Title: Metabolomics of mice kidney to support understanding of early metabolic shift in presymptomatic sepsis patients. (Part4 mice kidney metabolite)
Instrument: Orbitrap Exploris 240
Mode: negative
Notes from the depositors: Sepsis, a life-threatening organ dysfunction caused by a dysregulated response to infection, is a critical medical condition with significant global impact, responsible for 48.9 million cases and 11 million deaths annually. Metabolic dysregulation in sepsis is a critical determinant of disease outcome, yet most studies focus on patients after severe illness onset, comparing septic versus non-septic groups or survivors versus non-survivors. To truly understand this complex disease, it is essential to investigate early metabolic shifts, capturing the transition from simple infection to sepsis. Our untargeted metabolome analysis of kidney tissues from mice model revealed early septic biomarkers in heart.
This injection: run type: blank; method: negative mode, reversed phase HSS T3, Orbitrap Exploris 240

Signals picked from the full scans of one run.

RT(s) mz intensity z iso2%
710 342.825 3.2e4 - -
710 211.925 2.7e4 - -
711 660.709 3.5e4 - -
711 131.935 3.4e4 - -
711 678.795 3.2e4 - -
711 251.852 3.1e4 - -
711 304.915 4.1e4 - -
711 519.778 3.2e4 - -
711 318.798 3.0e4 - -
711 244.884 2.6e4 - -
712 130.984 3.0e4 - -
713 117.929 2.6e4 - -
713 433.871 2.4e4 - -
713 367.877 3.9e4 - -
713 309.857 3.4e4 - -
713 99.962 3.4e4 - -
713 324.908 3.2e4 - -
713 454.135 2.5e4 - -
714 209.919 4.4e4 - -
714 297.864 3.5e4 - -
714 147.935 3.4e4 - -
714 335.881 2.9e4 - -
714 199.887 2.7e4 - -
714 667.704 2.7e4 - -
714 353.849 4.5e4 - -
714 594.838 3.8e4 - -
714 232.840 3.7e4 - -
714 231.871 3.6e4 - -
714 147.939 3.0e4 - -
714 178.904 2.7e4 - -
715 151.884 3.5e4 - -
715 191.937 2.6e4 - -
716 468.816 4.2e4 - -
716 149.004 3.7e4 - -
716 522.776 2.9e4 - -
716 408.843 2.8e4 - -
716 187.936 2.4e4 - -
716 688.752 5.3e4 - -
716 544.818 4.1e4 - -
716 131.935 3.6e4 - -
716 171.932 3.5e4 - -
716 308.864 3.5e4 - -
716 384.874 3.2e4 - -
716 130.940 3.2e4 - -
717 610.809 4.8e4 - -
717 84.991 3.8e4 - -
717 754.741 3.2e4 - -
718 260.902 3.8e4 - -
718 403.849 3.3e4 - -
718 654.720 3.2e4 - -
718 344.864 2.9e4 - -
718 289.895 3.6e4 - -
718 538.801 3.2e4 - -
718 324.846 2.7e4 - -
719 525.771 3.7e4 - -
719 327.831 3.0e4 - -
720 223.901 1.1e5 - -
720 672.780 3.8e4 - -
720 319.890 3.3e4 - -
720 159.887 3.0e4 - -
720 710.723 2.5e4 - -
720 155.897 2.4e4 - -
720 500.784 5.0e4 - -
720 280.869 2.7e4 - -
720 238.858 2.5e4 - -
721 342.825 4.6e4 - -
721 209.919 4.4e4 - -
721 489.826 4.3e4 - -
721 233.890 3.6e4 - -
721 186.934 3.3e4 - -
721 218.868 3.2e4 - -
721 195.855 2.8e4 - -
721 466.834 2.6e4 - -
722 223.901 1.2e5 - -
722 292.883 4.8e4 - -
722 356.129 7.7e4 - -
722 349.903 4.4e4 - -
722 274.960 4.3e4 - -
722 115.903 4.0e4 - -
722 251.914 3.3e4 - -
722 187.904 3.0e4 - -
722 203.074 2.9e4 - -
722 388.889 2.6e4 - -
723 251.938 3.9e4 - -
723 738.767 3.7e4 - -
723 324.835 3.6e4 - -
723 498.850 3.5e4 - -
723 343.893 2.7e4 - -
724 288.936 4.8e4 - -
724 678.794 3.0e4 - -
724 318.798 2.5e4 - -
724 398.887 3.5e4 - -
724 425.170 3.5e4 - -
725 644.850 3.4e4 - -
725 790.695 3.1e4 - -
725 324.908 2.8e4 - -
725 679.704 2.8e4 - -
726 342.854 4.5e4 - -
726 624.754 4.1e4 - -
726 437.814 3.3e4 - -
726 251.852 3.0e4 - -
726 160.893 2.6e4 - -
726 186.114 2.5e4 - -
726 219.951 1.2e5 - -
726 215.934 5.8e4 - -
726 104.929 5.0e4 - -
726 229.862 4.5e4 - -
726 597.790 4.2e4 - -
726 451.808 4.1e4 - -
726 464.163 3.9e4 - -
726 191.946 3.9e4 - -
726 413.194 3.7e4 - -
726 657.717 3.6e4 - -
726 280.869 3.6e4 - -
726 355.158 3.0e4 - -
726 266.919 2.7e4 - -
726 493.855 2.5e4 - -
727 657.749 5.0e4 - -
727 304.915 4.9e4 - -
727 557.871 4.4e4 - -
727 162.934 4.2e4 - -
727 157.863 4.1e4 - -
727 624.707 3.9e4 - -
727 340.203 3.6e4 - -
727 230.905 2.8e4 - -
727 191.937 2.6e4 - -
728 407.879 3.4e4 - -
728 233.890 2.5e4 - -
728 228.897 2.4e4 - -
729 302.874 4.1e4 - -
729 266.896 3.4e4 - -
729 667.704 3.2e4 - -
729 611.717 3.1e4 - -
729 523.813 2.5e4 - -
730 297.864 3.3e4 - -
730 187.889 3.1e4 - -
730 246.908 3.0e4 - -
730 426.103 2.6e4 - -
730 305.860 5.1e4 - -
730 550.799 4.7e4 - -
730 222.841 4.3e4 - -
730 522.776 4.0e4 - -
730 325.906 3.9e4 - -
730 203.074 3.9e4 - -
730 218.868 3.7e4 - -
730 425.170 3.7e4 - -
730 464.803 3.6e4 - -
730 497.813 2.7e4 - -
731 132.923 8.0e4 - -
731 561.865 4.9e4 - -
731 227.796 4.2e4 - -
731 114.949 3.7e4 - -
731 518.831 3.7e4 - -
731 418.845 3.7e4 - -
731 754.739 3.6e4 - -
731 115.957 3.4e4 - -
731 290.890 3.4e4 - -
731 99.962 3.3e4 - -
731 778.711 3.1e4 - -
731 474.780 2.5e4 - -
731 327.906 2.5e4 - -
732 426.829 4.2e4 - -
732 335.881 3.5e4 - -
732 690.749 3.1e4 - -
732 197.808 2.6e4 - -
732 250.884 2.6e4 - -
732 306.908 3.4e4 - -
732 256.920 2.8e4 - -
732 535.808 2.7e4 - -
733 199.887 2.9e4 - -
734 330.899 4.1e4 - -
734 233.890 3.6e4 - -
734 186.934 3.5e4 - -
734 493.819 3.4e4 - -
734 319.889 3.2e4 - -
734 270.971 5.0e4 - -
734 209.919 4.3e4 - -
734 276.896 3.4e4 - -
734 553.875 2.5e4 - -
735 256.867 3.7e4 - -
735 353.849 3.6e4 - -
735 579.813 3.3e4 - -
735 520.910 2.9e4 - -
735 189.940 2.7e4 - -
735 244.884 2.6e4 - -
736 223.902 8.7e4 - -
736 304.915 4.5e4 - -
736 216.870 4.0e4 - -
736 672.780 3.9e4 - -
736 100.953 3.0e4 - -
736 141.936 2.9e4 - -
736 321.872 2.5e4 - -
736 462.878 7.2e4 - -
736 190.888 4.4e4 - -
736 678.796 3.3e4 - -
736 466.794 3.1e4 - -
736 171.932 3.0e4 - -
736 488.778 3.0e4 - -
736 154.974 2.8e4 - -
736 218.860 2.6e4 - -
737 610.810 3.9e4 - -
737 159.947 2.7e4 - -
737 219.951 1.2e5 - -
737 262.858 4.4e4 - -
737 654.806 4.3e4 - -
737 738.766 4.2e4 - -
737 261.881 3.2e4 - -
737 206.855 3.0e4 - -
737 178.904 2.5e4 - -
738 324.835 4.2e4 - -
738 146.884 3.6e4 - -
738 344.864 2.9e4 - -
738 407.879 2.7e4 - -
739 218.952 4.1e4 - -
739 644.850 3.7e4 - -
739 418.846 3.6e4 - -
739 156.895 3.0e4 - -
739 229.862 2.9e4 - -
739 591.762 2.9e4 - -
739 524.775 3.6e4 - -
739 619.766 3.5e4 - -
739 454.135 2.9e4 - -
739 605.757 2.6e4 - -
739 552.795 2.6e4 - -
740 230.905 2.9e4 - -
741 136.906 3.5e4 - -
742 114.949 3.7e4 - -
742 184.890 3.1e4 - -
742 227.796 3.1e4 - -
742 538.801 2.9e4 - -
743 223.902 1.1e5 - -
743 182.902 3.8e4 - -
743 579.813 3.6e4 - -
743 617.768 3.3e4 - -
743 131.935 4.5e4 - -
743 135.895 3.8e4 - -
743 488.778 3.2e4 - -
743 339.807 3.1e4 - -
744 175.962 6.5e4 - -
744 489.826 4.6e4 - -
744 463.890 3.8e4 - -
744 519.778 3.8e4 - -
745 464.163 4.0e4 - -
745 330.827 3.5e4 - -
745 466.796 3.3e4 - -
745 669.750 3.3e4 - -
745 335.881 2.9e4 - -
745 320.834 2.8e4 - -
745 418.071 2.5e4 - -
745 612.747 2.5e4 - -
745 251.938 3.7e4 - -
745 321.872 3.2e4 - -
745 211.925 2.7e4 - -
745 102.957 2.6e4 - -
746 610.810 4.1e4 - -
746 197.808 3.9e4 - -
746 248.922 2.7e4 - -
746 327.907 2.7e4 - -
747 312.851 7.7e4 - -
747 462.878 5.7e4 - -
747 231.871 3.4e4 - -
747 187.889 3.2e4 - -
747 260.902 3.2e4 - -
747 526.810 2.6e4 - -
747 223.901 1.0e5 - -
747 657.749 5.0e4 - -
747 149.004 4.1e4 - -
747 556.720 3.2e4 - -
747 160.893 2.8e4 - -
747 290.890 2.7e4 - -
747 557.814 2.6e4 - -
747 482.810 2.6e4 - -
748 342.824 3.4e4 - -
748 116.921 2.9e4 - -
748 206.855 2.5e4 - -
748 236.880 2.4e4 - -
749 260.916 5.0e4 - -
749 175.910 4.8e4 - -
749 297.925 4.1e4 - -
749 202.929 2.7e4 - -
749 75.009 2.6e4 - -
749 204.018 3.7e4 - -
749 101.981 3.6e4 - -
749 588.820 2.6e4 - -
750 304.914 4.8e4 - -
750 374.132 3.3e4 - -
750 147.939 2.9e4 - -
750 325.906 2.7e4 - -
750 437.814 2.6e4 - -
750 251.915 2.4e4 - -
751 611.717 3.9e4 - -
751 357.922 3.9e4 - -
751 519.778 3.3e4 - -
751 204.974 3.0e4 - -
751 343.893 2.8e4 - -
751 512.830 2.7e4 - -
751 251.852 2.4e4 - -
752 657.717 3.5e4 - -
753 468.816 4.2e4 - -
753 624.754 3.9e4 - -
753 195.855 3.3e4 - -
753 367.877 2.7e4 - -
753 516.822 2.5e4 - -
753 278.890 3.9e4 - -
754 148.939 2.7e4 - -
754 417.849 2.5e4 - -
755 216.883 3.9e4 - -
755 544.819 3.7e4 - -
755 325.906 3.4e4 - -
755 414.851 3.2e4 - -
755 518.830 3.0e4 - -
755 597.790 4.0e4 - -
755 218.952 3.8e4 - -
755 308.864 3.5e4 - -
755 748.723 3.3e4 - -
755 160.893 2.9e4 - -
755 75.009 2.6e4 - -
756 175.962 6.0e4 - -
756 350.858 5.7e4 - -
756 305.870 4.8e4 - -
756 527.808 4.5e4 - -
756 89.941 4.4e4 - -
756 157.863 3.9e4 - -
756 500.784 3.8e4 - -
756 386.860 3.2e4 - -
756 168.836 2.9e4 - -
756 809.700 2.5e4 - -
756 124.891 3.7e4 - -
756 261.881 3.4e4 - -
756 327.831 3.2e4 - -
757 728.811 3.3e4 - -
757 141.936 3.1e4 - -
757 493.819 2.9e4 - -
758 365.884 5.5e4 - -
758 176.949 4.6e4 - -
758 251.938 4.1e4 - -
758 455.786 3.9e4 - -
758 669.750 2.5e4 - -
758 369.877 2.5e4 - -
758 210.916 2.5e4 - -
758 433.871 2.4e4 - -
758 223.901 1.1e5 - -
758 319.890 3.7e4 - -
758 550.799 3.5e4 - -
758 178.904 3.5e4 - -
758 654.721 3.2e4 - -
759 673.705 4.6e4 - -
759 178.961 3.6e4 - -
759 374.132 3.2e4 - -
759 248.922 3.2e4 - -
759 349.903 2.9e4 - -
759 251.915 2.9e4 - -
760 257.920 4.4e4 - -
760 754.739 3.6e4 - -
760 342.825 3.4e4 - -
760 520.911 2.8e4 - -
760 466.795 2.7e4 - -
760 464.164 2.6e4 - -
760 236.920 2.4e4 - -
760 297.864 3.5e4 - -
760 679.705 3.4e4 - -
760 321.872 2.7e4 - -
760 224.908 2.6e4 - -
760 426.103 2.6e4 - -
760 344.864 2.5e4 - -
760 330.827 2.4e4 - -
761 131.935 5.1e4 - -
761 197.808 3.5e4 - -
761 641.777 3.3e4 - -
761 138.899 3.2e4 - -
761 230.905 3.1e4 - -
761 99.962 3.0e4 - -
761 116.921 2.8e4 - -
762 151.884 3.6e4 - -
762 468.816 3.4e4 - -
762 339.807 3.2e4 - -
762 327.906 3.1e4 - -
762 154.974 2.8e4 - -
762 606.788 2.8e4 - -
762 159.887 2.5e4 - -
762 172.909 3.8e4 - -
762 232.840 3.7e4 - -
762 115.957 3.4e4 - -
762 327.831 2.8e4 - -
763 271.874 5.3e4 - -
763 266.896 4.2e4 - -
763 672.780 3.6e4 - -
763 211.925 2.7e4 - -
764 619.766 5.0e4 - -
764 398.887 3.4e4 - -
764 417.849 3.3e4 - -
764 611.718 2.9e4 - -
764 276.896 2.8e4 - -
764 130.984 3.9e4 - -
764 413.195 3.5e4 - -
764 187.098 3.1e4 - -
764 570.845 3.1e4 - -
764 206.855 3.0e4 - -
764 778.710 2.8e4 - -
764 218.952 2.7e4 - -
